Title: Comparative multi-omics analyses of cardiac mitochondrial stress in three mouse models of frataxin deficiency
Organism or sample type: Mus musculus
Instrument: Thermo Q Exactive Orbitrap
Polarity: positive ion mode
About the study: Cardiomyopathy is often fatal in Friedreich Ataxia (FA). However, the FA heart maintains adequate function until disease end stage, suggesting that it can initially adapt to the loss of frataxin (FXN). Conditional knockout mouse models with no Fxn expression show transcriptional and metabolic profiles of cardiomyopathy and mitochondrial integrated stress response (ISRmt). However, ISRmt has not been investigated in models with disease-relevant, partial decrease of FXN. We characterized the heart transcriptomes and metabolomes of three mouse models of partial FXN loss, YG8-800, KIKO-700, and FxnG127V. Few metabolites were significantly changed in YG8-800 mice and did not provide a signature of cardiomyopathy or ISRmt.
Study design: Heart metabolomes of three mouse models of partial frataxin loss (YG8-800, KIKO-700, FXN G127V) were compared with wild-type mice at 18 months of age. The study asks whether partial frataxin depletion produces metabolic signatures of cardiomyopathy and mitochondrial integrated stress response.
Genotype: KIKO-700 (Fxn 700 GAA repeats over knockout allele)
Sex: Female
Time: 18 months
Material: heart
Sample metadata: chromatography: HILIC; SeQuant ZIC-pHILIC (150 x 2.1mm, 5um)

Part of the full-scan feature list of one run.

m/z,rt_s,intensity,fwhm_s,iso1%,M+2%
204.995,303,3.8e4,76,-,-
760.221,303,3.5e4,65,-,-
644.268,303,3.1e4,12,-,-
262.982,303,3.1e4,50,-,-
190.050,303,2.9e4,166,-,-
310.022,303,2.8e4,25,-,-
271.108,304,2.7e5,18,12,-
293.090,304,1.3e5,22,-,-
220.137,304,9.8e4,19,-,-
139.018,304,8.1e4,65,-,-
187.108,304,7.7e4,23,-,-
426.332,304,4.3e4,23,-,-
166.107,304,3.9e4,9,-,-
188.107,304,3.2e4,16,-,-
248.128,304,2.8e4,11,-,-
208.092,305,1.1e5,18,-,-
239.183,305,3.5e4,26,-,-
226.048,305,3.5e4,22,-,-
247.004,305,3.0e4,44,-,-
199.001,306,7.0e4,37,-,-
122.547,306,6.7e4,14,-,-
268.038,306,4.6e4,23,-,-
182.190,306,3.8e4,32,-,-
269.080,306,2.8e4,6,-,-
133.105,306,2.6e4,51,-,-
172.094,308,1.2e5,10,-,-
288.180,308,4.7e4,18,-,-
102.034,308,3.4e4,8,-,-
136.055,308,3.3e4,8,-,-
229.091,308,2.9e4,5,-,-
204.123,308,2.9e4,48,-,-
127.123,308,2.7e4,14,-,-
232.167,309,2.2e5,20,-,-
232.164,309,2.1e5,12,-,-
83.062,309,1.1e5,6,-,-
216.138,309,6.6e4,23,-,-
123.092,309,6.1e4,11,-,-
83.063,309,5.5e4,32,-,-
144.138,309,5.5e4,16,-,-
135.055,309,4.3e4,182,-,-
312.111,309,3.6e4,8,-,-
136.051,309,3.6e4,21,-,-
101.107,309,3.6e4,10,-,-
155.154,309,3.5e4,32,-,-
294.100,309,3.4e4,9,-,-
106.086,309,3.1e4,40,-,-
232.174,309,2.9e4,8,-,-
192.087,310,5.4e4,13,-,-
192.944,310,3.7e4,10,-,-
685.203,310,3.4e4,10,-,-
275.074,310,2.8e4,6,-,-
119.035,311,7.9e4,7,-,-
165.925,311,3.6e4,7,-,-
254.136,313,2.4e5,17,-,-
233.152,313,1.5e5,17,-,-
144.102,313,7.9e4,23,-,-
80.948,313,6.9e4,10,-,-
85.028,313,6.4e4,12,-,-
83.058,313,5.1e4,37,-,-
114.062,313,4.1e4,31,-,-
429.002,313,3.6e4,5,-,-
454.024,314,7.9e4,26,-,-
149.023,314,4.5e4,13,-,-
73.027,314,4.3e4,19,-,-
408.053,314,4.1e4,9,-,-
82.945,314,4.0e4,9,-,-
175.119,314,3.8e4,7,-,-
107.967,315,1.8e5,32,-,-
148.993,315,1.2e5,27,-,-
232.139,315,8.1e4,16,-,-
394.095,315,5.8e4,7,-,-
353.069,315,4.3e4,11,-,-
136.056,316,1.2e5,12,-,-
208.118,316,1.1e5,12,-,-
85.028,316,8.0e4,5,-,-
405.036,316,5.2e4,7,-,-
232.129,316,2.8e4,9,-,-
401.984,316,2.7e4,10,-,-
268.132,317,2.0e5,19,-,-
367.076,317,6.4e4,14,-,-
275.103,317,5.7e4,17,-,-
268.128,319,3.1e5,16,-,-
309.131,319,1.2e5,17,-,-
235.081,319,9.3e4,17,-,-
451.049,319,7.0e4,28,-,-
413.103,319,6.8e4,24,-,-
714.443,319,5.1e4,12,-,-
136.056,320,1.1e5,12,-,-
250.051,320,8.9e4,18,-,-
637.145,320,6.2e4,13,-,-
236.072,320,4.5e4,16,-,-
266.175,320,2.8e4,17,-,-
146.165,321,1.9e5,25,-,-
573.148,321,1.7e5,16,17,-
351.097,321,1.6e5,22,-,-
73.028,321,1.1e5,17,-,-
211.997,321,5.6e4,15,-,-
661.199,321,5.2e4,13,-,-
164.092,322,3.4e5,14,9,-
366.072,322,2.9e5,26,-,-
